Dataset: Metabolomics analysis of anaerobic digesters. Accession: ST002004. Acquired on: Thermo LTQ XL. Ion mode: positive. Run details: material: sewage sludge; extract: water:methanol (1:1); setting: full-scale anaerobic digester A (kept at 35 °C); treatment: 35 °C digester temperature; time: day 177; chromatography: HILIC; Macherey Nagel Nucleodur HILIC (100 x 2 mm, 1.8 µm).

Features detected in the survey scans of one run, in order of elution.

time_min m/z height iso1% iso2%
12.15 104.994 2.9e4 - -
12.15 601.689 1.2e4 - -
12.16 165.109 6.1e4 - -
12.16 593.702 1.9e4 - -
12.16 286.129 1.5e4 - -
12.17 165.013 2.4e5 - -
12.17 74.096 6.8e4 - -
12.17 451.149 3.6e4 - -
12.17 311.095 1.7e4 - -
12.17 308.078 1.4e4 - -
12.17 246.206 1.2e4 - -
12.17 256.973 1.1e4 - -
12.17 124.094 1.1e4 - -
12.17 131.162 1.0e4 - -
12.19 81.987 6.2e4 - -
12.19 594.203 4.4e4 - -
12.19 288.117 2.3e4 - -
12.20 268.096 3.8e4 - -
12.20 62.981 9.9e3 - -
12.22 611.172 1.8e4 - -
12.22 260.044 9.2e3 - -
12.22 124.087 7.1e3 - -
12.23 286.106 3.6e4 - -
12.23 308.087 2.5e4 - -
12.25 165.109 6.2e4 - -
12.25 459.634 1.6e4 - -
12.25 151.096 1.1e4 - -
12.25 341.023 8.6e3 - -
12.26 344.166 3.1e5 - -
12.28 286.106 4.4e4 - -
12.28 286.122 4.2e4 - -
12.28 384.025 9.4e3 - -
12.29 123.091 9.9e4 - -
12.29 88.075 7.9e4 - -
12.29 326.067 7.8e4 - -
12.29 277.062 1.1e4 - -
12.29 193.142 8.6e3 - -
12.32 382.028 2.6e4 - -
12.32 370.295 1.2e4 - -
12.32 81.044 8.4e3 - -
12.34 118.086 1.8e4 - -
12.34 697.522 1.6e4 - -
12.34 112.895 1.5e4 - -
12.34 142.938 9.6e3 - -
12.35 170.128 3.2e4 - -
12.35 601.189 2.9e4 - -
12.35 594.205 2.8e4 - -
12.35 386.073 2.5e4 - -
12.35 286.100 1.6e4 - -
12.35 214.083 1.5e4 - -
12.37 165.109 7.3e4 - -
12.37 451.152 2.0e4 - -
12.37 288.117 1.8e4 - -
12.37 77.071 1.7e4 - -
12.37 286.130 1.3e4 - -
12.38 450.648 7.8e4 25 -
12.38 345.170 3.1e4 - -
12.38 320.095 1.5e4 - -
12.38 269.100 1.4e4 - -
12.38 305.157 1.1e4 - -
12.38 240.015 1.0e4 - -
12.40 80.947 3.0e4 - -
12.40 268.083 9.3e3 - -
12.41 287.116 3.0e5 - -
12.41 122.964 3.9e4 - -
12.43 602.188 1.1e4 - -
12.43 362.025 9.7e3 - -
12.44 325.073 9.9e4 14 -
12.44 193.141 1.1e4 - -
12.44 370.295 1.1e4 - -
12.45 346.163 2.0e4 - -
12.45 270.093 9.2e3 - -
12.47 419.276 3.8e4 - -
12.47 463.302 3.4e4 43 -
12.47 567.327 9.7e3 - -
12.47 117.113 9.1e3 - -
12.48 165.109 7.7e4 - -
12.48 178.125 4.6e4 - -
12.48 288.117 2.6e4 - -
12.48 308.087 2.0e4 - -
12.48 308.104 2.0e4 - -
12.48 112.896 1.6e4 - -
12.48 455.348 9.3e3 - -
12.48 151.096 9.1e3 - -
12.48 341.024 9.0e3 - -
12.50 123.091 1.5e5 - -
12.50 289.113 1.7e4 - -
12.50 384.025 9.9e3 - -
12.50 288.121 9.2e3 - -
12.50 60.043 7.7e3 - -
12.51 286.108 4.6e4 - -
12.51 324.060 1.5e4 - -
12.51 207.159 1.2e4 - -
12.53 420.280 1.1e4 - -
12.53 261.130 7.9e3 - -
12.54 268.103 3.2e4 - -
12.54 82.026 2.0e4 - -
12.56 200.023 3.0e5 - -
12.56 288.110 1.7e5 - -
12.56 286.128 1.5e4 - -
12.56 327.071 9.0e3 - -
12.56 243.287 8.2e3 - -
12.57 142.947 2.6e4 - -
12.57 196.877 9.2e3 - -
12.57 193.144 9.0e3 - -
12.59 179.035 8.9e3 - -
12.59 199.180 8.2e3 - -
12.60 320.094 1.9e4 - -
12.60 391.284 1.1e4 - -
12.63 164.140 8.7e3 - -
12.65 326.067 6.6e4 - -
12.65 112.895 2.2e4 - -
12.66 286.119 8.6e4 - -
12.66 308.101 4.4e4 - -
12.66 288.117 3.0e4 - -
12.66 324.061 1.7e4 - -
12.66 222.152 1.6e4 - -
12.68 130.158 1.2e5 - -
12.68 507.328 2.2e4 - -
12.68 240.015 1.2e4 - -
12.69 194.551 8.2e3 - -
12.71 364.091 3.5e4 - -
12.71 80.947 1.7e4 - -
12.72 101.070 2.8e4 - -
12.72 146.093 2.4e4 - -
12.72 289.113 1.9e4 - -
12.72 370.295 1.1e4 - -
12.72 237.978 9.3e3 - -
12.72 306.263 9.0e3 - -
12.72 261.087 7.1e3 - -
12.74 193.142 1.2e4 - -
12.75 288.202 1.2e4 - -
12.75 391.224 1.1e4 - -
12.75 305.157 1.1e4 - -
12.75 284.085 7.7e3 - -
12.77 88.075 1.0e5 - -
12.77 449.216 3.2e4 - -
12.77 502.373 1.1e4 - -
12.77 166.113 1.1e4 - -
12.77 131.162 1.0e4 - -
12.78 326.067 5.4e4 - -
12.80 158.921 2.1e4 - -
12.80 308.088 1.6e4 - -
12.80 464.305 1.4e4 - -
12.80 294.929 1.0e4 - -
12.80 345.166 9.6e3 - -
12.80 136.941 9.0e3 - -
12.80 59.062 7.1e3 - -
12.81 74.096 1.3e5 - -
12.81 450.648 2.5e4 - -
12.81 82.026 1.9e4 - -
12.81 207.159 1.1e4 - -
12.82 117.113 1.1e4 - -
12.82 610.177 9.2e3 - -
12.84 80.993 1.4e4 - -
12.85 288.117 2.2e4 - -
12.85 286.097 1.4e4 - -
12.87 104.107 3.7e4 - -
12.87 402.047 1.2e4 - -
12.88 146.094 1.8e4 - -
12.90 214.083 1.2e4 - -
12.90 325.049 9.1e3 - -
12.90 341.024 7.6e3 - -
12.91 346.163 1.1e4 - -
12.91 551.356 9.7e3 - -
12.93 286.099 1.7e4 - -
12.93 420.279 1.3e4 - -
12.93 370.295 1.2e4 - -
12.93 80.947 1.1e4 - -
12.93 243.287 1.0e4 - -
12.93 261.088 9.5e3 - -
12.94 118.086 3.3e4 - -
12.94 82.026 1.5e4 - -
12.96 325.072 8.4e4 - -
12.96 78.955 7.8e3 - -
12.96 60.057 7.5e3 - -
12.97 61.047 9.5e3 - -
12.97 567.328 9.3e3 - -
12.99 123.091 2.9e5 - -
12.99 79.969 7.3e3 - -
13.00 138.938 2.4e4 - -
13.00 165.115 8.4e3 - -
13.02 406.072 1.4e4 - -
13.02 455.347 1.2e4 - -
13.02 240.015 8.8e3 - -
13.02 100.112 7.2e3 - -
13.03 158.996 4.8e4 - -
13.03 286.108 3.2e4 - -
13.03 98.918 1.1e4 - -
13.03 158.984 9.3e3 - -
13.05 286.121 3.7e4 - -
13.05 286.128 1.0e4 - -
13.06 164.106 4.9e4 - -
13.06 391.284 1.0e4 - -
13.08 384.025 1.2e4 - -
13.08 261.130 1.0e4 - -
13.08 398.002 9.1e3 - -
13.08 306.263 8.3e3 - -
13.09 286.126 1.0e4 - -
13.12 176.139 2.4e4 - -
13.12 288.119 1.5e4 - -
13.12 80.948 1.5e4 - -
13.12 166.113 8.2e3 - -
13.14 118.086 3.4e4 - -
13.14 164.099 1.2e4 - -
13.14 199.180 1.2e4 - -
13.14 163.132 9.2e3 - -
13.15 286.108 2.6e4 - -
13.15 207.158 1.0e4 - -
13.15 241.049 8.7e3 - -
13.17 77.071 2.3e4 - -
13.17 402.046 1.2e4 - -
13.17 142.947 1.0e4 - -
13.17 60.057 1.0e4 - -
13.17 124.086 1.0e4 - -
13.17 243.287 1.0e4 - -
13.17 269.101 9.9e3 - -
13.17 168.122 7.6e3 - -
13.18 273.167 8.3e3 - -
13.18 326.073 8.0e3 - -
13.18 240.015 7.1e3 - -
13.20 192.141 9.9e4 - -
13.20 384.082 1.9e4 - -
13.20 325.049 1.1e4 - -
13.20 114.893 1.0e4 - -
13.21 326.067 4.2e4 - -
13.21 267.171 7.9e3 - -
13.21 274.273 7.2e3 - -
13.24 325.073 6.2e4 - -
13.26 178.125 5.2e4 - -
13.26 124.095 1.2e4 - -
13.26 308.100 1.2e4 - -
13.27 164.120 1.2e4 - -
13.27 193.143 7.9e3 - -
13.29 77.004 7.1e3 - -
13.30 104.992 3.6e5 - -
13.30 286.124 1.0e4 - -
13.30 308.090 8.2e3 - -
13.31 140.001 9.5e4 - -
13.31 204.141 2.7e4 - -
13.31 268.097 2.6e4 - -
13.31 80.993 1.1e4 - -
13.31 193.144 9.4e3 - -
13.33 164.114 4.8e4 - -
13.33 217.104 1.2e4 - -
13.33 305.156 7.6e3 - -
13.34 212.087 1.9e4 - -
13.34 146.094 1.1e4 - -
13.34 286.128 9.3e3 - -
13.36 74.096 1.5e5 - -
13.37 242.284 5.2e4 - -
13.37 112.895 2.1e4 - -
13.37 502.373 1.5e4 - -
13.37 131.162 1.3e4 - -
13.37 288.121 9.1e3 - -
13.37 611.354 8.8e3 - -
13.40 146.093 2.5e4 - -
13.40 268.103 2.5e4 - -
13.40 286.098 1.1e4 - -
13.40 263.178 8.0e3 - -
13.42 164.097 1.1e4 - -
13.42 406.072 8.0e3 - -
13.43 104.107 1.7e4 - -
13.43 122.964 1.4e4 - -
13.43 82.026 1.4e4 - -
13.43 375.250 9.4e3 - -
13.45 217.104 9.3e3 - -
13.46 326.068 2.9e4 - -
13.46 268.097 2.5e4 - -
13.46 98.918 1.4e4 - -
13.46 166.113 1.1e4 - -
13.49 207.159 1.0e4 - -
13.49 82.970 8.2e3 - -
13.51 146.094 1.7e4 - -
13.51 164.079 1.5e4 - -
13.51 164.096 1.2e4 - -
13.51 114.892 8.4e3 - -
13.52 164.106 6.2e4 - -
13.52 178.125 4.7e4 - -
13.52 309.099 3.1e4 - -
13.52 286.105 1.8e4 - -
13.52 150.094 1.8e4 - -
13.52 164.140 1.6e4 - -
13.52 289.113 1.6e4 - -
13.52 455.347 1.2e4 - -
13.52 306.264 9.9e3 - -
13.54 196.952 3.6e5 - -
13.54 131.117 8.2e4 - -
13.54 284.085 1.5e4 - -
13.54 194.548 8.5e3 - -
13.55 180.978 3.2e5 - -
13.55 384.082 3.9e4 - -
13.55 237.978 3.6e4 - -
13.55 213.934 1.3e4 - -
13.57 278.955 6.6e4 - -
13.57 183.047 4.0e4 - -
13.57 339.971 1.1e4 - -
13.57 192.052 1.1e4 - -
13.57 274.274 9.8e3 - -
13.57 307.488 9.4e3 - -
13.58 158.012 2.3e5 - -
13.58 420.971 2.0e4 - -
13.58 282.013 1.4e4 - -
13.58 572.942 1.3e4 - -
13.58 143.994 1.1e4 - -
13.58 61.047 9.1e3 - -
13.58 524.305 9.0e3 - -
13.58 269.100 8.6e3 - -
13.60 240.999 1.1e5 - -
13.60 105.042 2.8e4 - -
13.60 240.015 2.0e4 - -
13.61 166.106 1.4e5 - -
13.61 338.967 1.1e5 - -
13.61 222.005 7.5e4 - -
13.61 301.984 1.2e4 - -
13.61 325.069 1.1e4 - -
13.61 201.020 1.1e4 - -
13.61 464.306 7.9e3 - -
13.63 436.944 1.6e4 - -
13.63 165.115 1.1e4 - -
13.63 567.329 1.1e4 - -
13.63 258.971 9.0e3 - -
13.64 164.116 2.8e4 - -
13.64 158.984 2.4e4 - -
13.64 255.990 1.9e4 - -
13.64 398.989 1.3e4 - -
13.66 165.109 2.8e5 7 4
13.66 200.031 1.3e4 - -
13.66 102.034 9.6e3 - -
13.66 98.918 9.3e3 - -
13.67 104.107 1.5e4 - -
13.67 260.196 1.4e4 - -
13.67 289.113 1.2e4 - -
13.67 185.021 9.8e3 - -
13.67 158.001 9.4e3 - -
13.67 117.113 8.9e3 - -
13.69 164.107 6.7e4 - -
13.69 256.950 1.6e4 - -
13.69 200.042 1.4e4 - -
13.69 512.930 9.5e3 - -
13.70 287.117 1.2e5 - -
13.70 98.974 2.9e4 - -
13.70 151.096 1.4e4 - -
13.70 262.042 1.1e4 - -
13.70 139.987 8.4e3 - -
13.72 90.525 1.3e4 - -
13.72 155.154 9.2e3 - -
13.73 243.287 1.1e4 - -
13.73 164.123 9.6e3 - -
13.74 164.106 6.4e4 - -
13.74 200.028 2.4e4 - -
13.74 181.981 1.4e4 - -
13.74 339.971 9.0e3 - -
13.76 286.122 1.3e4 - -
13.77 324.061 8.5e3 - -
13.79 200.019 4.2e4 - -
13.79 286.119 4.2e4 - -
13.79 326.067 2.3e4 - -
13.79 118.086 2.3e4 - -
13.79 200.018 2.2e4 - -
13.79 320.094 1.4e4 - -
13.79 256.947 1.3e4 - -
13.79 139.998 1.1e4 - -
13.79 197.960 9.7e3 - -
13.79 82.970 7.6e3 - -
13.80 310.092 1.8e4 - -
13.82 98.000 9.2e3 - -
13.82 200.945 7.1e3 - -
13.83 158.996 2.9e5 - -
13.83 305.087 1.1e4 - -
13.83 420.280 1.0e4 - -
13.83 139.989 9.3e3 - -
13.83 192.544 8.7e3 - -
13.85 164.101 1.8e4 - -
13.85 496.956 1.4e4 - -
13.85 391.284 1.2e4 - -
13.85 166.116 9.7e3 - -
13.85 157.997 8.4e3 - -
13.86 165.109 2.8e5 - -
13.86 256.952 1.4e4 - -
13.86 114.091 1.4e4 - -
13.86 356.472 9.7e3 - -
13.88 286.122 1.4e4 - -
13.88 163.132 1.3e4 - -
13.88 302.304 8.8e3 - -
13.89 455.347 1.3e4 - -
13.89 449.217 9.5e3 - -
13.89 180.987 8.9e3 - -
13.89 160.000 8.5e3 - -
13.89 98.918 8.0e3 - -
13.91 268.098 2.4e4 - -
13.91 326.069 1.3e4 - -
13.91 212.087 9.7e3 - -
13.91 217.104 9.3e3 - -
13.92 502.373 1.3e4 - -
13.95 325.073 2.6e4 - -
13.95 572.942 1.3e4 - -
13.95 512.930 9.8e3 - -
13.95 199.180 9.3e3 - -
13.95 193.143 8.3e3 - -
